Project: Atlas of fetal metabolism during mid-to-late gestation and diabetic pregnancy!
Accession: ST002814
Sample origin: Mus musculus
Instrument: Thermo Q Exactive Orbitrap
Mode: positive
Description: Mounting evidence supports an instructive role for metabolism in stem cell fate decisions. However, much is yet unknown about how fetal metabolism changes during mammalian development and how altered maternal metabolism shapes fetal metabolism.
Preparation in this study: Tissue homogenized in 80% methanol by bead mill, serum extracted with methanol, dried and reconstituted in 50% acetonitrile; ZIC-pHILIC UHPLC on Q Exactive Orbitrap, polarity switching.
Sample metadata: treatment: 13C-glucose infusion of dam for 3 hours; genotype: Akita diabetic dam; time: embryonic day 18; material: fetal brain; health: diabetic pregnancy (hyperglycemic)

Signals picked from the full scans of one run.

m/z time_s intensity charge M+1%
240.049 754 2.8e4 - -
256.175 754 2.5e4 - -
498.170 754 2.1e4 - -
546.158 754 1.8e4 - -
344.036 754 1.7e4 - -
282.221 754 1.5e4 - -
95.061 754 1.3e4 - -
114.055 754 1.3e4 - -
667.104 754 1.2e4 - -
462.145 754 1.2e4 - -
262.143 754 1.1e4 - -
174.127 754 1.1e4 - -
189.148 754 1.1e4 - -
187.107 754 9.7e3 - -
271.226 754 8.6e3 - -
256.165 757 1.3e5 1 15
213.094 757 9.6e4 - -
212.014 757 8.4e4 - -
252.163 757 7.7e4 - -
385.071 757 7.3e4 1 27
687.109 757 6.7e4 1 26
254.169 757 4.9e4 - -
147.134 757 4.8e4 - -
401.049 757 4.3e4 - -
876.212 757 3.5e4 - -
123.594 757 2.3e4 - -
255.173 757 2.0e4 - -
813.208 757 2.0e4 - -
348.071 757 2.0e4 - -
439.209 757 1.6e4 - -
262.050 757 1.6e4 - -
128.070 757 1.5e4 - -
621.066 757 1.3e4 - -
582.188 757 1.3e4 - -
300.201 757 1.2e4 - -
170.128 757 1.0e4 - -
134.081 757 9.2e3 - -
257.179 761 1.3e5 - -
177.102 761 7.1e4 - -
160.075 761 7.0e4 - -
174.123 761 6.5e4 - -
571.119 761 5.8e4 1 25
253.166 761 5.5e4 - -
147.095 761 5.3e4 - -
276.195 761 5.3e4 - -
229.154 761 3.8e4 - -
382.199 761 3.6e4 - -
212.118 761 3.4e4 - -
147.137 761 3.2e4 - -
621.191 761 2.8e4 - -
492.139 761 2.7e4 - -
342.201 761 2.7e4 - -
247.178 761 2.6e4 - -
212.122 761 2.3e4 - -
158.173 761 2.0e4 - -
212.340 761 9.5e3 - -
212.136 764 4.3e4 - -
212.051 764 3.0e4 - -
382.013 764 1.9e4 - -
200.164 764 1.1e4 - -
113.071 764 9.2e3 - -
200.128 764 8.8e3 - -
366.039 767 1.2e5 1 13
212.060 767 1.1e5 - -
407.053 767 3.6e4 - -
423.030 767 1.8e4 - -
617.947 767 1.8e4 - -
429.035 767 1.4e4 - -
442.021 767 1.3e4 - -
218.138 767 1.2e4 - -
110.071 767 1.1e4 - -
459.047 767 9.5e3 - -
157.170 771 1.6e5 - -
191.076 771 7.8e4 - -
388.021 771 2.8e4 - -
464.002 771 1.9e4 - -
464.017 771 1.6e4 - -
266.078 771 1.6e4 - -
201.159 771 1.4e4 - -
290.268 771 1.4e4 - -
289.052 771 9.0e3 - -
180.101 771 9.0e3 - -
112.051 771 8.3e3 - -
249.066 774 1.7e4 - -
231.069 774 1.6e4 - -
196.117 774 8.6e3 - -
370.232 774 8.1e3 - -
386.205 777 1.8e5 1 16
175.058 777 1.2e5 - -
175.094 777 9.7e4 - -
175.112 777 9.5e4 - -
175.145 777 7.5e4 1 13
212.011 777 6.4e4 - -
257.152 777 4.2e4 - -
154.044 777 3.7e4 - -
70.065 777 2.3e4 - -
253.096 777 1.2e4 - -
164.008 777 1.2e4 - -
207.124 777 1.1e4 - -
154.990 777 9.2e3 - -
264.158 777 8.2e3 - -
284.294 777 7.7e3 - -
197.100 781 1.7e5 1 10
158.092 781 8.1e4 - -
178.128 781 6.8e4 - -
219.082 781 6.5e4 - -
179.131 781 2.1e4 - -
254.092 781 1.8e4 - -
217.949 781 1.6e4 - -
165.070 781 1.1e4 - -
198.123 781 1.0e4 - -
428.035 781 9.5e3 - -
330.072 781 9.4e3 - -
208.154 781 7.5e3 - -
123.040 784 1.2e5 - -
175.143 784 9.1e4 1 10
175.125 784 7.2e4 - -
175.108 784 4.3e4 - -
238.114 784 3.3e4 - -
175.131 784 2.3e4 - -
237.080 784 2.2e4 - -
219.108 784 2.0e4 - -
295.077 784 1.5e4 - -
130.097 784 1.5e4 - -
99.055 784 9.3e3 - -
502.000 784 8.0e3 - -
154.086 784 6.8e3 - -
146.165 787 6.9e4 - -
175.182 787 5.1e4 - -
175.133 787 4.2e4 - -
175.150 787 4.1e4 - -
175.103 787 3.0e4 - -
125.038 787 1.5e4 - -
218.984 787 1.5e4 - -
354.034 787 1.3e4 - -
213.074 787 1.2e4 - -
255.231 787 6.1e3 - -
159.124 787 5.9e3 - -
164.066 791 1.9e5 1 11
255.097 791 6.9e4 1 13
142.948 791 6.5e4 - -
175.086 791 3.4e4 - -
175.135 791 2.8e4 - -
284.196 791 1.5e4 - -
242.999 791 1.5e4 - -
239.932 791 9.0e3 - -
201.112 791 8.8e3 - -
186.911 791 8.7e3 - -
158.922 791 8.2e3 - -
275.090 794 2.8e4 - -
124.041 794 1.4e4 - -
193.001 794 1.2e4 - -
215.016 794 7.9e3 - -
336.914 794 7.5e3 - -
170.154 794 6.9e3 - -
185.990 794 6.5e3 - -
299.257 794 5.5e3 - -
354.022 794 5.5e3 - -
203.006 798 3.0e4 - -
201.972 798 1.7e4 - -
178.986 798 1.2e4 - -
212.139 798 1.2e4 - -
223.954 801 1.8e4 - -
260.010 801 6.0e3 - -
232.117 801 6.0e3 - -
220.925 805 1.3e4 - -
183.101 805 9.2e3 - -
140.021 805 6.5e3 - -
198.007 805 6.5e3 - -
340.028 808 1.0e4 - -
189.063 808 8.9e3 - -
180.904 808 6.6e3 - -
136.946 808 6.2e3 - -
232.190 808 5.9e3 - -
451.118 812 7.6e4 1 28
473.100 812 3.2e4 - -
100.039 812 5.0e3 - -
190.131 815 3.2e4 - -
211.116 815 1.9e4 - -
144.113 815 1.8e4 - -
400.222 815 1.7e4 - -
290.034 815 1.4e4 - -
710.363 815 9.7e3 - -
113.071 815 6.6e3 - -
244.033 815 5.9e3 - -
112.076 815 5.6e3 - -
163.032 819 2.5e4 - -
189.143 819 1.5e4 - -
189.148 819 7.9e3 - -
118.100 819 6.2e3 - -
103.087 819 5.8e3 - -
227.163 819 5.7e3 - -
104.083 819 5.2e3 - -
153.050 819 5.1e3 - -
222.920 822 1.1e4 - -
195.974 822 6.8e3 - -
104.059 822 6.1e3 - -
81.045 822 5.9e3 - -
118.072 822 5.9e3 - -
212.176 826 4.4e4 - -
187.944 826 6.1e3 - -
148.079 826 6.0e3 - -
124.044 826 5.2e3 - -
208.154 829 6.2e3 - -
274.958 833 9.4e4 - -
279.914 833 5.2e4 - -
212.011 833 4.3e4 - -
325.895 833 1.3e4 - -
360.905 833 1.1e4 - -
366.909 833 9.3e3 - -
278.861 833 6.6e3 - -
94.065 833 5.8e3 - -
206.139 833 5.6e3 - -
262.887 836 9.6e4 - -
284.869 836 4.8e4 - -
306.851 836 1.4e4 - -
469.019 836 9.8e3 - -
473.975 836 9.3e3 - -
300.843 836 8.8e3 - -
344.928 836 8.6e3 - -
240.170 836 7.8e3 - -
320.927 836 6.8e3 - -
227.138 836 5.3e3 - -
213.123 836 4.9e3 - -
274.273 840 4.9e3 - -
156.990 843 1.1e4 - -
212.178 847 4.6e4 - -
203.052 847 1.1e4 - -
154.990 847 1.0e4 - -
394.188 847 5.0e3 - -
230.174 847 4.6e3 - -
212.126 850 4.0e4 - -
710.362 850 6.1e3 - -
138.055 850 5.1e3 - -
428.035 850 5.0e3 - -
245.149 850 4.9e3 - -
198.097 850 4.8e3 - -
274.175 854 5.0e3 - -
139.075 854 5.0e3 - -
337.898 857 1.7e5 - -
354.924 857 1.1e5 - -
342.853 857 4.7e4 - -
359.880 857 4.3e4 - -
364.835 857 3.9e4 - -
400.894 857 1.8e4 - -
386.817 857 1.3e4 - -
405.849 857 1.1e4 - -
214.179 857 5.7e3 - -
462.853 857 5.5e3 - -
314.178 857 5.2e3 - -
288.252 857 5.0e3 - -
104.074 857 4.1e3 - -
468.857 861 6.8e3 - -
186.185 861 6.2e3 - -
118.100 861 5.7e3 - -
416.871 861 5.6e3 - -
147.168 864 5.5e3 - -
138.066 864 5.0e3 - -
122.096 864 4.9e3 - -
207.059 864 4.4e3 - -
353.206 868 5.4e3 - -
170.154 868 5.3e3 - -
286.200 868 4.8e3 - -
212.053 871 2.0e4 - -
206.139 871 6.0e3 - -
200.201 871 5.1e3 - -
175.107 871 4.6e3 - -
445.163 875 7.6e3 - -
128.082 875 6.1e3 - -
177.148 875 5.1e3 - -
190.957 875 4.4e3 - -
193.094 878 5.6e4 - -
209.068 878 3.0e4 - -
106.972 878 5.4e3 - -
314.048 878 5.2e3 - -
200.968 878 4.4e3 - -
213.094 882 3.2e4 - -
212.138 882 1.8e4 - -
213.123 882 5.4e3 - -
171.120 882 5.3e3 - -
291.068 885 1.7e4 - -
112.051 885 6.1e3 - -
316.160 885 5.2e3 - -
212.078 889 1.3e4 - -
241.085 889 6.2e3 - -
137.025 889 5.4e3 - -
272.257 889 4.4e3 - -
434.890 893 2.4e4 - -
497.886 893 1.1e4 - -
417.864 893 1.0e4 - -
439.846 893 7.8e3 - -
253.147 893 4.8e3 - -
454.868 896 5.5e3 - -
152.070 896 5.0e3 - -
134.045 896 4.6e3 - -
198.097 896 4.5e3 - -
354.022 896 4.5e3 - -
193.143 896 4.4e3 - -
212.012 900 4.5e4 - -
212.174 900 3.6e4 - -
277.094 900 7.8e3 - -
257.966 900 6.1e3 - -
137.980 900 5.9e3 - -
198.007 900 5.5e3 - -
230.174 900 5.5e3 - -
244.033 900 5.4e3 - -
118.082 900 5.3e3 - -
84.081 900 4.4e3 - -
212.126 903 4.5e4 - -
197.008 903 1.3e4 - -
225.020 903 6.2e3 - -
252.048 907 7.2e3 - -
221.023 907 5.9e3 - -
143.070 907 5.7e3 - -
304.936 907 5.6e3 - -
179.010 907 5.2e3 - -
136.105 907 4.6e3 - -
331.943 907 4.4e3 - -
212.177 910 4.5e4 - -
212.015 910 2.1e4 - -
104.099 910 5.5e3 - -
124.004 914 7.0e3 - -
335.156 914 6.7e3 - -
432.885 914 6.2e3 - -
232.117 914 5.9e3 - -
292.907 914 5.3e3 - -
155.143 914 4.6e3 - -
274.056 917 2.8e4 - -
143.048 917 7.7e3 - -
240.997 917 5.3e3 - -
111.080 917 4.9e3 - -
276.053 917 4.6e3 - -
216.047 917 4.6e3 - -
141.051 921 4.7e4 - -
621.693 921 5.4e3 - -
198.148 921 4.6e3 - -
163.075 924 7.7e3 - -
223.985 928 9.3e3 - -
280.983 928 8.8e3 - -
103.123 928 8.4e3 - -
251.054 928 6.5e3 - -
220.919 928 6.5e3 - -
260.911 928 6.4e3 - -
227.163 928 4.8e3 - -
221.016 931 1.2e4 - -
239.963 931 1.1e4 - -
621.568 931 1.0e4 - -
110.060 931 5.6e3 - -
342.201 931 5.5e3 - -
100.025 931 5.1e3 - -
124.044 931 5.0e3 - -
212.115 935 2.1e4 - -
388.195 938 4.6e3 - -
213.148 938 4.3e3 - -
212.126 942 4.3e4 - -
201.123 942 5.8e3 - -
255.231 942 5.3e3 - -
81.045 942 5.1e3 - -
122.006 945 4.7e4 - -
312.999 945 7.4e3 - -
261.945 945 7.4e3 - -
220.177 945 6.5e3 - -
136.946 949 5.7e3 - -
354.283 949 4.7e3 - -
253.147 949 4.6e3 - -
142.051 952 6.4e3 - -
147.168 952 5.8e3 - -
240.047 952 5.0e3 - -
353.206 952 4.8e3 - -
157.028 956 1.1e4 - -
403.936 956 8.9e3 - -
437.924 956 7.1e3 - -
212.175 959 3.7e4 - -
161.092 959 5.0e3 - -
212.059 963 5.3e4 - -
375.936 963 1.5e4 - -
212.016 963 1.0e4 - -
370.981 963 8.3e3 - -
220.132 963 4.9e3 - -
300.922 966 1.1e4 - -
447.345 966 4.9e3 - -
202.068 970 1.5e4 - -
311.944 970 6.2e3 - -
220.919 970 5.1e3 - -
158.922 970 5.1e3 - -
384.904 970 4.9e3 - -
253.966 970 4.6e3 - -
212.125 973 3.0e4 - -
212.118 973 1.3e4 - -
277.957 973 9.7e3 - -
373.944 973 7.5e3 - -
155.990 973 5.3e3 - -
331.001 973 4.9e3 - -
199.132 973 4.5e3 - -
212.063 977 3.6e4 - -
337.939 977 8.1e3 - -
257.966 980 6.7e3 - -
545.997 980 6.6e3 - -
118.100 980 5.4e3 - -
267.976 980 5.4e3 - -
